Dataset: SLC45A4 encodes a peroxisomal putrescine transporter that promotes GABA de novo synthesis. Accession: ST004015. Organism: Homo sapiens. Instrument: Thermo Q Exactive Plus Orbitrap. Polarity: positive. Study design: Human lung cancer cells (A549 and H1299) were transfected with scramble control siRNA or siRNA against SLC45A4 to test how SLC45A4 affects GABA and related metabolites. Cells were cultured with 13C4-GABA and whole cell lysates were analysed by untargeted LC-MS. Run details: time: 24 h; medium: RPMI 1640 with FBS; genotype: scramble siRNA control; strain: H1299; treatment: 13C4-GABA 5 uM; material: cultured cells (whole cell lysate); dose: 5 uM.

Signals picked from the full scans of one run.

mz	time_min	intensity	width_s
288.944	6.74	7.9e4	3
168.147	6.74	7.8e4	3
604.920	6.75	1.7e5	6
400.902	6.75	1.7e5	7
466.979	6.75	1.7e5	9
304.007	6.75	1.6e5	12
366.138	6.75	1.2e5	7
708.910	6.75	1.1e5	7
519.968	6.75	9.2e4	4
638.914	6.75	7.9e4	2
87.056	6.75	4.9e4	2
438.942	6.75	1.8e5	7
450.948	6.75	1.5e5	9
626.908	6.75	1.4e5	6
534.897	6.75	1.1e5	3
187.077	6.75	9.9e4	5
211.959	6.75	9.2e4	5
490.940	6.75	9.0e4	5
248.966	6.75	5.8e4	3
130.958	6.76	2.1e5	10
251.952	6.76	1.6e5	10
482.905	6.76	1.4e5	6
252.928	6.76	1.2e5	7
129.052	6.76	7.6e4	10
510.969	6.76	7.2e4	3
730.891	6.76	7.1e4	2
720.917	6.76	6.4e4	2
572.943	6.76	5.7e4	1
378.920	6.76	2.9e5	8
263.984	6.76	2.6e5	15
427.990	6.76	2.5e5	19
233.078	6.76	2.3e5	12
242.962	6.76	1.6e5	13
413.007	6.76	1.4e5	9
544.905	6.76	1.2e5	6
422.884	6.76	1.2e5	6
628.884	6.76	1.1e5	3
393.297	6.76	1.0e5	9
330.968	6.76	8.4e4	7
402.881	6.76	7.1e4	3
80.948	6.76	6.3e4	4
78.956	6.76	6.0e4	2
451.001	6.76	4.6e4	2
337.104	6.77	3.0e5	13
460.923	6.77	2.9e5	7
631.057	6.77	1.9e5	3
737.020	6.77	1.2e5	3
524.902	6.77	1.0e5	5
546.885	6.77	7.8e4	3
713.059	6.77	7.7e4	2
236.933	6.77	6.6e4	3
340.035	6.77	6.4e4	3
274.910	6.77	2.9e5	7
144.927	6.77	2.4e5	12
413.265	6.77	1.9e5	14
165.001	6.77	1.7e5	27
239.977	6.77	1.4e5	19
208.025	6.77	1.2e5	25
484.884	6.77	8.7e4	3
318.899	6.78	2.9e5	6
105.027	6.78	2.2e5	7
380.899	6.78	1.8e5	7
212.935	6.78	1.0e5	5
491.013	6.78	2.6e5	3
174.149	6.78	2.6e5	11
655.019	6.78	2.1e5	3
157.083	6.78	1.7e5	17
425.041	6.78	1.3e5	4
574.995	6.78	1.2e5	2
598.974	6.78	1.2e5	3
656.997	6.78	9.9e4	3
105.014	6.78	5.7e4	2
553.014	6.79	1.6e5	4
250.177	6.79	1.0e5	11
358.918	6.79	8.8e4	6
576.975	6.79	8.0e4	3
649.001	6.79	6.9e4	3
216.128	6.79	6.4e4	12
302.049	6.79	5.4e4	5
296.918	6.79	2.9e5	8
573.016	6.79	2.5e5	3
551.036	6.79	2.1e5	4
282.949	6.79	1.4e5	15
313.234	6.79	1.3e5	13
323.002	6.79	1.1e5	14
256.014	6.79	7.3e4	4
412.969	6.80	1.7e5	8
298.024	6.80	1.7e5	5
469.032	6.80	1.4e5	5
554.993	6.80	1.2e5	6
492.993	6.80	1.1e5	4
471.011	6.80	1.1e5	4
326.001	6.80	1.1e5	5
140.068	6.80	1.0e5	8
384.043	6.80	9.2e4	5
260.030	6.80	8.9e4	6
168.099	6.80	7.9e4	4
449.003	6.80	7.3e4	4
240.975	6.80	6.3e4	20
213.109	6.80	5.7e4	7
319.020	6.80	5.5e4	3
501.028	6.80	4.9e4	4
147.998	6.80	4.8e4	2
367.000	6.80	2.4e5	6
258.032	6.80	1.5e5	7
543.038	6.80	9.8e4	5
332.073	6.80	8.6e4	3
189.073	6.80	7.9e4	10
225.109	6.80	7.5e4	10
198.951	6.80	6.6e4	14
135.022	6.80	4.9e4	5
302.040	6.81	2.4e5	5
336.089	6.81	1.5e5	3
487.196	6.81	1.4e5	1
556.972	6.81	9.8e4	6
494.972	6.81	9.5e4	6
301.034	6.81	9.4e4	5
370.137	6.81	9.0e4	2
566.999	6.81	8.3e4	4
503.080	6.81	8.2e4	4
292.092	6.81	7.4e4	3
292.080	6.81	7.1e4	4
235.993	6.81	6.6e4	6
300.028	6.81	6.6e4	4
535.150	6.81	6.6e4	3
321.986	6.81	6.3e4	5
335.082	6.81	5.2e4	1
315.177	6.81	5.1e4	8
183.011	6.81	4.1e4	3
142.051	6.81	2.9e5	6
453.147	6.81	2.5e5	2
216.021	6.81	2.4e5	6
408.308	6.81	2.0e5	10
180.067	6.81	1.8e5	5
501.101	6.81	1.6e5	5
289.031	6.81	1.6e5	6
274.936	6.81	9.6e4	8
558.951	6.81	8.8e4	6
343.039	6.81	8.0e4	4
607.064	6.81	7.2e4	3
300.113	6.81	6.2e4	3
525.062	6.81	5.2e4	4
410.990	6.82	2.9e5	5
254.086	6.82	2.8e5	4
170.032	6.82	2.8e5	4
135.016	6.82	2.1e5	6
155.015	6.82	2.0e5	9
377.087	6.82	1.8e5	5
207.027	6.82	1.6e5	10
250.070	6.82	1.2e5	5
591.020	6.82	9.3e4	7
220.046	6.82	9.3e4	6
585.084	6.82	9.2e4	3
253.080	6.82	8.7e4	3
237.018	6.82	8.4e4	7
411.136	6.82	6.3e4	5
257.135	6.82	4.3e4	5
216.116	6.83	2.7e5	7
295.084	6.83	2.5e5	6
443.059	6.83	2.1e5	6
307.005	6.83	1.3e5	6
219.031	6.83	1.2e5	7
445.057	6.83	1.2e5	7
587.063	6.83	7.9e4	4
364.056	6.83	6.4e4	9
235.012	6.83	4.8e4	19
418.091	6.83	4.6e4	4
350.969	6.83	2.2e5	6
445.039	6.83	1.0e5	6
339.074	6.83	9.9e4	5
459.090	6.83	6.7e4	5
224.054	6.83	4.8e4	6
397.005	6.83	3.2e4	2
183.691	6.84	1.7e5	4
589.041	6.84	9.9e4	5
315.002	6.84	6.9e4	8
527.041	6.84	5.3e4	2
467.020	6.84	5.3e4	4
178.027	6.84	5.0e4	5
611.023	6.84	5.0e4	3
363.055	6.84	2.3e5	13
232.999	6.84	1.3e5	10
175.180	6.84	8.4e4	19
479.107	6.84	8.2e4	9
505.059	6.84	7.8e4	6
218.025	6.84	6.8e4	7
80.948	6.84	4.1e4	5
287.146	6.84	3.8e4	4
133.074	6.85	1.8e5	8
175.119	6.85	1.5e5	13
282.053	6.85	8.5e4	5
464.307	6.85	8.0e4	5
401.049	6.85	7.9e4	6
296.023	6.85	5.6e4	13
210.164	6.85	5.1e4	2
529.132	6.85	4.9e4	5
196.619	6.85	4.8e4	3
397.104	6.85	1.1e5	10
257.099	6.85	9.5e4	12
145.097	6.85	7.4e4	35
529.021	6.85	5.2e4	4
623.089	6.85	5.2e4	4
577.086	6.85	5.1e4	7
613.002	6.85	4.7e4	2
189.969	6.85	4.0e4	2
453.073	6.85	3.9e4	5
96.772	6.85	3.8e4	2
133.069	6.86	2.4e5	13
247.139	6.86	1.9e5	7
495.084	6.86	1.3e5	11
147.162	6.86	1.1e5	19
421.077	6.86	8.7e4	6
234.995	6.86	6.1e4	7
380.036	6.86	5.8e4	10
91.441	6.86	2.0e5	8
413.081	6.86	1.4e5	10
232.657	6.86	5.6e4	3
218.108	6.86	4.8e4	9
275.048	6.87	1.8e5	13
159.185	6.87	1.5e5	13
130.123	6.87	8.1e4	15
187.191	6.87	7.6e4	15
278.957	6.87	5.2e4	21
390.987	6.87	4.3e4	6
139.135	6.87	3.3e4	2
136.103	6.87	2.3e5	10
315.101	6.87	1.7e5	12
165.138	6.87	9.2e4	12
200.050	6.87	5.5e4	12
309.096	6.87	5.1e4	8
254.040	6.87	4.1e4	2
231.254	6.88	1.2e5	17
257.056	6.88	6.2e4	15
91.775	6.88	4.5e4	3
357.051	6.88	3.5e4	3
107.120	6.88	1.3e5	11
168.656	6.88	9.3e4	11
252.044	6.89	4.8e4	11
213.013	6.89	4.5e4	10
240.076	6.89	2.5e5	16
211.017	6.89	1.1e5	10
134.081	6.89	9.5e4	12
97.084	6.89	7.3e4	9
365.052	6.89	4.5e4	3
93.074	6.89	4.1e4	3
157.133	6.89	3.9e4	57
249.075	6.89	3.8e4	5
218.094	6.90	1.7e5	16
290.102	6.90	1.2e5	8
419.274	6.90	1.0e5	8
241.973	6.90	4.8e4	16
114.055	6.90	4.8e4	13
255.019	6.90	4.6e4	17
535.076	6.90	3.4e4	3
234.071	6.91	1.7e5	15
205.068	6.91	6.2e4	11
456.294	6.91	5.5e4	10
444.379	6.91	4.6e4	9
124.076	6.91	4.4e4	1
113.071	6.91	4.2e4	2
116.071	6.91	1.8e5	45
177.067	6.91	8.1e4	15
160.181	6.91	4.5e4	17
147.171	6.91	3.7e4	14
99.092	6.91	3.6e4	4
86.061	6.92	2.6e5	20
96.772	6.92	4.1e4	2
98.072	6.92	3.5e4	2
380.899	6.92	3.5e4	3
325.142	6.92	3.2e4	4
84.081	6.92	6.7e4	19
95.107	6.92	6.4e4	6
266.173	6.92	3.7e4	6
337.022	6.93	1.4e5	15
134.117	6.93	1.0e5	60
124.112	6.93	7.3e4	32
143.081	6.93	4.4e4	300
145.133	6.93	3.9e4	35
229.962	6.93	3.8e4	4
204.123	6.93	3.7e4	9
166.048	6.93	3.7e4	2
223.096	6.93	3.6e4	2
211.012	6.93	2.3e5	20
455.291	6.93	2.0e5	11
193.045	6.93	1.1e5	13
181.981	6.93	8.6e4	23
437.223	6.93	7.8e4	8
265.176	6.93	6.2e4	18
253.066	6.93	4.0e4	10
357.050	6.93	3.8e4	5
335.094	6.94	1.8e5	8
126.022	6.94	1.0e5	20
237.088	6.94	5.2e4	14
224.128	6.94	4.1e4	3
484.996	6.94	3.5e4	5
76.076	6.94	3.4e4	3
371.197	6.94	4.3e4	9
316.102	6.94	3.5e4	4
201.047	6.95	6.8e4	13
131.082	6.95	3.2e4	2
158.972	6.96	5.8e4	19
166.107	6.96	4.4e4	4
166.054	6.96	2.3e5	24
155.643	6.96	6.1e4	13
165.965	6.96	3.9e4	12
240.999	6.97	1.1e5	25
217.110	6.97	5.5e4	6
409.192	6.97	4.9e4	10
178.122	6.97	4.0e4	4
112.112	6.97	2.0e5	19
154.645	6.97	1.6e5	14
203.622	6.97	1.1e5	10
188.103	6.97	6.8e4	10
274.170	6.97	3.8e4	6
176.152	6.98	1.1e5	12
162.642	6.98	9.9e4	8
193.116	6.98	6.8e4	8
216.629	6.98	5.1e4	11
242.073	6.98	3.5e4	3
163.641	6.98	3.5e4	7
213.109	6.98	3.3e4	3
223.008	6.99	2.0e5	25
163.968	6.99	6.7e4	19
184.971	6.99	4.1e4	17
175.001	7.00	1.5e5	18
101.071	7.00	1.1e5	18
177.105	7.00	6.6e4	11
142.134	7.00	5.7e4	19
125.107	7.00	3.7e4	50
196.126	7.01	1.6e5	13
139.018	7.01	5.4e4	17
186.043	7.01	1.2e5	19
196.619	7.01	1.1e5	10
183.024	7.02	8.9e4	17
100.087	7.02	7.1e4	29
90.105	7.02	3.4e4	10
158.165	7.02	1.7e5	30
157.974	7.02	1.0e5	20
455.018	7.02	6.2e4	14
219.017	7.02	6.0e4	16
183.011	7.02	4.1e4	16
154.005	7.03	9.0e4	16
227.069	7.03	8.4e4	17
125.025	7.03	5.3e4	18
407.064	7.03	4.9e4	13
282.013	7.04	5.3e4	12
391.087	7.04	4.2e4	11
116.986	7.04	3.6e4	8
202.000	7.04	3.4e4	5
297.990	7.05	1.7e5	9
260.044	7.05	1.5e5	13
143.995	7.05	1.1e5	19
176.996	7.05	7.2e4	18
404.992	7.05	5.1e4	18
127.123	7.05	4.6e4	19
281.029	7.05	4.3e4	8
379.993	7.05	4.3e4	13
489.067	7.05	4.2e4	12
244.066	7.05	3.3e4	3
204.995	7.05	2.9e5	20
206.077	7.05	2.5e5	23
106.086	7.05	1.9e5	46
198.989	7.05	1.7e5	17
146.092	7.05	1.2e5	10
202.056	7.05	1.1e5	19
339.017	7.05	7.0e4	9
420.970	7.05	6.7e4	20
364.016	7.05	4.5e4	8
571.931	7.05	3.4e4	5
237.944	7.05	3.2e4	3
158.996	7.06	2.0e5	18
218.033	7.06	1.9e5	16
206.991	7.06	1.6e5	19
183.061	7.06	1.0e5	17
373.015	7.06	9.9e4	14
286.942	7.06	7.4e4	22
159.970	7.06	4.8e4	14
97.992	7.06	4.7e4	20
329.243	7.06	4.0e4	40
141.998	7.06	3.7e4	9
102.034	7.06	3.3e4	12
141.005	7.06	2.0e5	19
142.035	7.06	1.7e5	19
208.990	7.06	1.1e5	19
185.045	7.06	9.8e4	15
204.015	7.06	9.3e4	13
322.989	7.06	7.1e4	12
85.077	7.06	7.1e4	527
112.979	7.06	4.2e4	16
185.021	7.07	2.8e5	20
357.038	7.07	9.2e4	12
177.007	7.07	6.0e4	14
554.905	7.07	4.3e4	5
208.075	7.07	4.1e4	11
199.039	7.07	1.6e5	14
338.967	7.07	1.4e5	13
240.180	7.07	9.0e4	110
202.994	7.07	8.5e4	17
323.039	7.07	6.7e4	12
245.042	7.07	4.9e4	11
